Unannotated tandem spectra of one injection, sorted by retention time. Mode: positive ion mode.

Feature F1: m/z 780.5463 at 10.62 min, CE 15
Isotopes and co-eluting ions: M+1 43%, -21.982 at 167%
Top: 780.5459 | High: 597.4810 721.4733 | Mid: 575.4976 184.0736 598.4802 722.4739 | Low: 598.4922 146.9821 576.4971 576.5078 86.0972 723.4738 723.4948 465.2322 599.4965 576.7993 500.5554 466.2434 764.0092

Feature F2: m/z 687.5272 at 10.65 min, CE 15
Top: 627.5087 687.5286 | High: 628.5109 | Low: 629.5142 629.5030

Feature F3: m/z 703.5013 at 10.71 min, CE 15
Top: 184.0724 | High: 703.5023 | Mid: 530.0714 | Low: 86.0955 124.9992 318.7041 575.5906 641.0874 666.0839 609.3641 460.2854 692.6593 629.2979 697.4177 576.6973 671.6134 667.3868 670.9385 665.6120 643.4037 633.9752 667.8635 185.0720 562.8545

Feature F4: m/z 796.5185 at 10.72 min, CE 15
Top: 796.5156 | High: 184.0734 | Mid: 737.4449 | Low: 737.4319 738.4554 86.0955 660.0057 124.9986 739.4490 779.6849 785.4917 673.5172 618.8817 738.4357 786.0798 733.5704 575.4854 655.7526 737.4632 185.0763 685.4328 620.7312 758.9913 230.1447 494.8929 787.4882 431.2648 704.7612 478.7960 637.3746

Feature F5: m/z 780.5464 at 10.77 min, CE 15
Top: 780.5463 | High: 597.4814 721.4738 | Mid: 184.0739 575.4997 598.4841 | Low: 722.4834 146.9820 597.4955 709.2411 125.0018 654.4263 749.7291 465.2335 761.1472 746.8085 576.5023 587.1479 645.3901 689.4285 86.0952 712.4349 723.4794 549.7286 571.7095 439.2462 772.0042 599.4893 503.9709 752.8773 423.3902 533.6563 721.6716 594.1737 675.1521

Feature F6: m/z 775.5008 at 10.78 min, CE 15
Top: 759.9977 745.1011 764.6810 761.3141 | High: 184.0741 771.4544 641.0552 732.0520 568.0239 557.2404 764.4874 656.4225 706.0088 773.8785 691.0923 535.6584 767.7004 750.2269 716.5751 669.6001 763.4768 692.9213 746.0262 145.1203 597.3521 601.3546 690.4255 | Mid: 657.5447 734.9435 250.1802 454.2766

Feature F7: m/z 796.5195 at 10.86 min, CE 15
Top: 796.5106 796.5284 | High: 737.4480 184.0734 | Mid: 738.4485 739.4508 785.4896 418.2449 624.5602 562.3407 762.4833 740.4517 779.8984 685.4411 771.1328 734.9524 782.2374 675.9074 | Low: 185.0749 794.8768 674.5140 733.1579 576.5016 768.2610 614.4621 750.2002 756.4612 737.4707 730.4445 770.8387 186.0794 674.7713 89.0594

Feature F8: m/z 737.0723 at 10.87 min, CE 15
Top: 557.3436 539.1036 699.4449 | High: 428.2579 624.7299 247.1437 732.4625 408.2452 733.7928 373.2237 566.1334 575.3692 519.0642 591.3747 650.4077 278.1768 375.2663 501.8041 558.0089 700.4280 628.8786 654.5255 674.4268 405.2304 703.4448 165.1013 177.1111 735.4969 710.4385 547.3440 623.3425 597.4863 639.7330 705.3121 502.8311 597.3583

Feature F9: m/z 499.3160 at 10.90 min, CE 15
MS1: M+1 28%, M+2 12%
Top: 499.3092 | Mid: 278.1177 238.0939 239.0950 392.1258 440.5119 363.2111 238.0860 237.0830 356.6840 483.9721 336.2010 363.2216 289.1260 172.0862 208.0453 311.8725 444.7507 125.0028 308.7102 320.1708 399.1632 239.1005 241.0887 | Low: 155.0838 439.3150 361.8945 233.1700 479.9895 103.0374 378.9560 326.7478 149.8174 432.2853 441.2401 457.8377

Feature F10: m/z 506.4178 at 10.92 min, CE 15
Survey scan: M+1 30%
Top: 340.2661 | High: 295.2063 | Mid: 341.2652 341.2717 171.1204 | Low: 184.1703 114.0922 296.2149 194.1539 270.1858 191.1749 306.2798 207.1172 93.0726 175.1475 197.1372 155.1206 163.1111 296.2054

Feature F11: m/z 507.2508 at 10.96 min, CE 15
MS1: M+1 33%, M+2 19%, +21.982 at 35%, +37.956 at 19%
Top: 340.2661 | High: 295.2077 | Mid: 341.2671 | Low: 306.2765 197.1345 342.2586 277.2033 170.1566 142.1240 185.1377 296.2115 119.0867 211.1531 261.2225 135.1160

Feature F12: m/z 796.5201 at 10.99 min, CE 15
Top: 796.5098 796.5237 | High: 184.0732 | Mid: 761.6860 738.4529 239.1651 755.9745 591.8427 745.6171 512.8090 768.5404 737.4467 779.2446 654.6345 673.5259 770.9589 526.8257 768.1435 739.5478 728.2389 741.4397 616.6970 431.2711 761.8862 539.6581 790.0015 510.3181 785.3072 788.6647 683.1143 613.6397 185.0779 779.0851 | Low: 612.6399

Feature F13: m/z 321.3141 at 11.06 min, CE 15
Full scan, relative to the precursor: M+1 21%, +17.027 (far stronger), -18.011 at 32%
Top: 261.0278 109.0985 93.0698 | High: 186.1126 197.0817 275.1334 167.9930 233.2225 151.1513 207.0322 185.0794

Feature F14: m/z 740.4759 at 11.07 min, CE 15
Top: 671.0963 460.2825 728.4490 729.0566 609.7629 639.9009 551.0941 | High: 467.5501 630.7326 709.8801 737.8977 729.2716 513.9696 568.3408 721.2882 678.6818 719.4290 457.2720 546.8065 727.2607 648.3770 711.4492 490.3008 533.5768 578.3308 89.0616 526.2191 723.9468 699.2483 564.8431 727.5245 715.2464 413.2993 594.3363 738.3950

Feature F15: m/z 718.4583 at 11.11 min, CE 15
Top: 707.0411 | High: 694.0826 498.3131 702.6089 248.1632 184.0717 652.7314 694.2410 692.4267 660.1932 709.8060 714.4492 415.7900 457.2740 459.2916 668.7054 383.2308 640.0927 409.2428 537.9927 663.6228 375.1787 705.9432 | Mid: 599.9388 263.1610 237.1739 586.3640 594.8825 711.5483 654.0857 462.2744 706.0231 415.2288 587.0406 678.0924 579.3589

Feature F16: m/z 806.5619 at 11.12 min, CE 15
Top: 806.5545 806.5695 623.5022 | High: 624.5007 747.4918 184.0724 | Mid: 625.5081 793.6911 748.4902 749.5048 670.4185 789.9390 602.5133 86.0951 793.7396 679.4272 490.3056 655.3329 735.7801 401.2438 805.0230 555.6267 779.9363 749.4808 767.7008 | Low: 69.0487 601.5125 626.5193 769.6161 614.8782

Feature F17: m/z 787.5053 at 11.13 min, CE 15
Top: 184.0733 | High: 787.4966 | Mid: 521.9112 296.6914 565.6174 774.8696 783.3983 463.7856 765.4764 773.4982 124.9968 706.6596 599.3661 607.3786 557.3521 752.1694 647.5037 724.5377 782.7071 249.1556 677.9452 681.3276 421.0365 179.1142 785.5262 552.3214 564.4371 774.0663 730.1766 185.0741 774.4898 227.1232 641.0097

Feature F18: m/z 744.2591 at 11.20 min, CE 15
Top: 184.0741 724.4626 735.4326 | High: 466.0956 358.7142 718.7809 431.5291 649.0580 647.3924 725.4616 648.6226 696.7332 696.6644 551.9988 673.8110 512.0027 646.1055 401.2503 525.3435 690.8530 700.9388 660.0639 741.4424 283.1893 474.7751 687.3717 244.1266 144.0750 619.4302 722.4653 89.1261 447.2855 559.8884 739.4788 301.1642 346.1935

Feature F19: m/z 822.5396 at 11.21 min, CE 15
Top: 822.5397 | High: 812.5067 162.9566 719.7746 763.4736 765.4863 667.0803 617.5388 710.4432 811.8462 816.5352 | Mid: 804.2596 803.2587 806.9932 741.7521 742.4724 461.7762 652.3876 716.7834 724.2611 201.1278 215.1351 640.5474 275.1815 819.1166 776.4955 763.4506 562.3539 527.3978 458.5003 790.9709 807.2626 145.1227 520.5787 765.4503 767.7982

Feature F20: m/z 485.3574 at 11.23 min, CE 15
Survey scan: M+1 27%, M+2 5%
Top: 485.3567 | Low: 396.3484 299.8117 284.0643 109.9425 178.8699 128.0581 448.7362 228.9963 414.8425 305.1712 308.3595 375.9812 420.6752 432.8380 304.8578 478.9558 479.4613 166.1659 200.0336 204.2366 248.1788 306.3164 416.1897 437.8381 196.2138 475.0417

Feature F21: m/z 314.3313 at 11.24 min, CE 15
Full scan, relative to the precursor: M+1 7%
Top: 314.3319 | Mid: 130.1247 | Low: 198.1852 255.0999 176.1179 136.0956 147.8952 299.2656 65.0385 124.0594 117.1116 142.0753 223.9307 269.1772 279.8150 284.9757

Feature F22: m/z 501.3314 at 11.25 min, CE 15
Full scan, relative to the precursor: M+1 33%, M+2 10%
Top: 371.0667 414.1253 | High: 368.8833 247.9275 167.9898 312.1000 314.1265 481.2498 393.1602 391.2557 464.3868 446.1843 249.9475 499.3724 | Mid: 201.0279 257.2632 444.2925 417.3111 449.0168 271.1456 93.0678 379.1701 299.8604 149.0310

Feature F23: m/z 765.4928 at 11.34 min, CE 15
Top: 732.4553 | High: 743.1396 753.3121 491.7074 466.2920 | Mid: 184.0735 333.2209 581.0812 726.4457 753.7167 588.7117 617.3763 598.3713 720.8748 651.3885 721.1837 491.7594 599.0422 553.0011 490.2910 616.3524 682.1570 749.1400 765.4976 337.1954 510.8257 752.4689 710.7830 529.3990 752.2760 537.8259 748.7538

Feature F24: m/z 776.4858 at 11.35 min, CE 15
Top: 776.4857 184.0731 | High: 767.4756 589.1607 774.9707 702.7723 465.5251 640.6511 89.0604 605.3762 475.6853 741.2038 758.7521 639.4967 611.0430 643.4408 | Mid: 752.9760 567.0705 623.3663 744.4810 769.4785 764.8993 101.0594 447.1924 764.4872 646.3867 770.0347 504.1063 674.4218 700.7577 715.9449 429.2758 576.0390 671.4189 696.4092 705.4299

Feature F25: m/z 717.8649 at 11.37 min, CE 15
Top: 683.4342 536.3329 695.2415 | High: 678.9114 680.4150 687.7419 709.7659 707.2797 631.3804 630.4100 636.0099 184.0714 597.3531 558.3544 609.8678 678.6731 458.7918 706.5959 700.4701 708.9466 444.7887 560.8700 600.2108 614.3769 672.4636 673.1542 636.7128 713.7422 557.6154 504.8181 609.7767 417.2635 136.8790 377.6889 564.0168 653.4415

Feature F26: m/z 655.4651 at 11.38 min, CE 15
Top: 655.4671 617.3892 | High: 529.3268 490.3117 563.3566 103.0713 481.3005 133.0835 531.8605 307.3092 613.0378 270.1329 490.2908 639.3917 547.5267 638.4164 533.0085 637.8992 401.2410 | Mid: 595.8534 95.0832 556.3657 589.7709 421.4545 626.9293 468.0334 649.4032 355.8760 445.2799 570.7034 640.4100 482.8238 547.3464 606.3720 431.2598 448.9201

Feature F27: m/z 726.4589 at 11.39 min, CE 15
Top: 519.3157 684.4232 717.6558 611.6260 695.4149 667.4867 533.3169 710.2070 609.5779 679.4177 | High: 638.3927 609.8476 724.2601 676.4418 719.5753 165.1109 612.0300 711.7109 654.3470 722.9443 333.8703 697.8739 669.4152 673.8363 701.4444 475.9420 637.3805 263.1621 422.7801 661.0718 713.7830 714.6897 717.4312 718.5695 614.7265 577.3280

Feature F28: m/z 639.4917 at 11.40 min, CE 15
Top: 639.4852 639.5009 | Mid: 631.5561 630.3671 530.5787 482.0635 585.3465 333.6931 633.4013 596.8637 123.1192 258.1725 161.1321 499.1869 594.5110 533.0378 552.6628 578.6882 598.8685 483.2943 283.2671 | Low: 67.0539 486.4705 392.4611 518.3271 307.2810 625.7693 399.2455 503.3320 239.1219 103.0743 407.8381 563.8326 172.0357 373.2343 497.2958

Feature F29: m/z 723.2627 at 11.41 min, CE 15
Top: 711.4545 89.0623 582.0421 538.0007 685.3951 | High: 640.5527 566.5943 584.1476 700.0818 638.4171 600.7126 714.0339 597.3757 640.4055 597.4652 676.0446 641.1568 129.0917 573.8471 629.3542 666.5450 688.3051 698.6765 442.2563 667.4790 384.7140 610.3845 231.1543 519.3094 540.8318 265.2782 712.0993 552.2944 374.0323 189.1646 714.4609

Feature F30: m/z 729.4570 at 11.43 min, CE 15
Top: 729.4471 185.1132 726.1152 712.7730 54.0124 264.1239 | High: 664.1270 716.6260 610.8644 203.1854 300.7497 691.9058 662.4136 717.9566 221.8024 230.2331 50.9350 213.1410 626.0485 646.3223 703.6910 175.9796 614.7510 618.6171 667.6371 707.7729 585.7606 653.8920 214.0296 721.0834 530.4362 640.7230 664.5273 671.0723 455.6915 652.9457

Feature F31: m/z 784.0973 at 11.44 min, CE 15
Top: 184.0731 | Mid: 86.0963 | Low: 770.6743 763.1528 459.9030 764.0963 698.0427 617.4288 562.9499 708.6353 125.0003 782.4868 540.3264 615.3572 185.0801 765.7617 412.1304 724.4238 315.1788 104.0412 782.5065 517.9813 637.8772 723.1766 385.9714 623.6133 687.9276 723.1917 774.9730

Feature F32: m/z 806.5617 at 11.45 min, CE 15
Top: 806.5634 | High: 747.4891 748.4905 623.4908 | Mid: 691.0830 749.5044 86.0972 624.4979 805.0480 602.5146 625.5042 645.7263 740.9452 744.2841 703.8763 593.8639 782.8018 636.5983 492.2983 551.0278 702.1947 87.0608 482.1518 792.5266 503.5733 91.0563 425.3131 105.0730 697.1347 701.4405 748.4764 348.1600 450.9504 742.1354

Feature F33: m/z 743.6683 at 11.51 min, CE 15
Top: 743.6764 742.1032 364.2322 716.2714 651.8270 184.0763 645.4062 731.8784 | High: 337.0551 741.8592 616.9656 688.2288 184.0722 695.2212 740.5388 724.0966 384.7332 734.8685 728.7938 672.5741 682.6859 737.1135 461.3223 722.4539 359.1531 591.9544 741.9684 147.0136 115.0934 634.0742 460.2753 514.0884 718.7900 726.8136 729.0764 576.9050

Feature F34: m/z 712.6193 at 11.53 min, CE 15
Top: 680.4236 496.3127 489.9327 695.0354 | High: 687.4287 703.9427 625.6601 551.3590 552.9977 592.4492 682.7408 697.4474 526.3119 702.6334 533.8334 659.8833 450.2823 642.9023 89.0590 202.1182 462.2769 590.8865 484.9630 278.7887 310.2028 311.2860 317.6889 608.6340 685.4153 519.3174 699.1039 652.3652 378.2415 455.0404 656.9617 426.0941

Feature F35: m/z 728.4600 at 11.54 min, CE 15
Top: 657.1918 711.1810 654.0007 715.2231 | High: 412.8291 717.2756 724.4554 677.4435 592.8480 600.8701 553.5708 581.3757 346.1887 502.3366 506.1383 603.8556 551.9205 562.9940 630.3826 649.7387 718.7957 532.6635 586.3431 622.7136 179.1159 447.2477 604.3726 569.6859 684.7571 | Mid: 527.3376 558.6898 571.3466 448.2323 557.2728

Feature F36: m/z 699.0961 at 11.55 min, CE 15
Top: 668.2565 665.7408 531.3418 672.7430 679.7436 | High: 695.5618 241.1436 635.9029 656.8275 577.3586 662.3911 682.4269 446.9333 638.0649 676.7612 291.1284 507.3188 651.4243 524.0052 637.4028 101.0603 693.4376 617.2184 285.1676 215.1472 247.8328 390.2192 694.6750 326.9323 554.9939 332.0223 615.5082 | Mid: 295.7087 433.2381 613.3820 695.8887

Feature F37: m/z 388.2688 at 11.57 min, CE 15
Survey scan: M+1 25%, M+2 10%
Top: 388.2694 | High: 88.0218 | Low: 99.0004 173.8069 119.9915 132.1593 248.9162 89.0227 121.9922 275.2458 219.1265 250.7782 351.0706 90.0174 336.9847 149.0251 219.9609 287.2495 72.9977 344.1944 354.7185 356.9743 111.0992 119.8564 309.8379 166.9362 348.7660 360.4226 149.0031 188.8341 105.0704 251.8477 329.2673

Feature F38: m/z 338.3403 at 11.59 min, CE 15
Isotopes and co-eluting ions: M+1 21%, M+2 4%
Top: 338.3429 | Mid: 266.2776 296.2089 210.1261 142.1266 77.0668 94.0748 306.2774 206.0240 143.0868 144.1188 293.1007 | Low: 326.1220 226.2468 265.1567 272.2608 182.0942 166.9868 131.0852 291.7102 309.2053 328.3231

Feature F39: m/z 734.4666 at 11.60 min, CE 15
Top: 380.2203 464.0339 591.8737 454.9350 722.7858 | High: 618.3914 676.4834 616.5646 243.8119 229.1600 524.6249 678.4453 207.1485 720.9374 640.6993 250.8410 606.0486 730.0840 500.3156 359.1944 732.4719 523.9955 447.2390 301.1709 626.0966 133.0870 690.5295 397.4315 523.4401 605.3871 345.2143 549.6620 616.4266 618.0521 656.4187

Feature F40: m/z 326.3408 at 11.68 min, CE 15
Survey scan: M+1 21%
Top: 326.3371 | High: 152.0621 153.0713 | Mid: 168.0582 215.0205 215.0254 251.0528 252.0569 | Low: 228.0914 202.0753 169.0633 229.1071 187.0287 133.0199 207.0446 243.1467 215.0374

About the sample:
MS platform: Waters SYNAPT G2-S
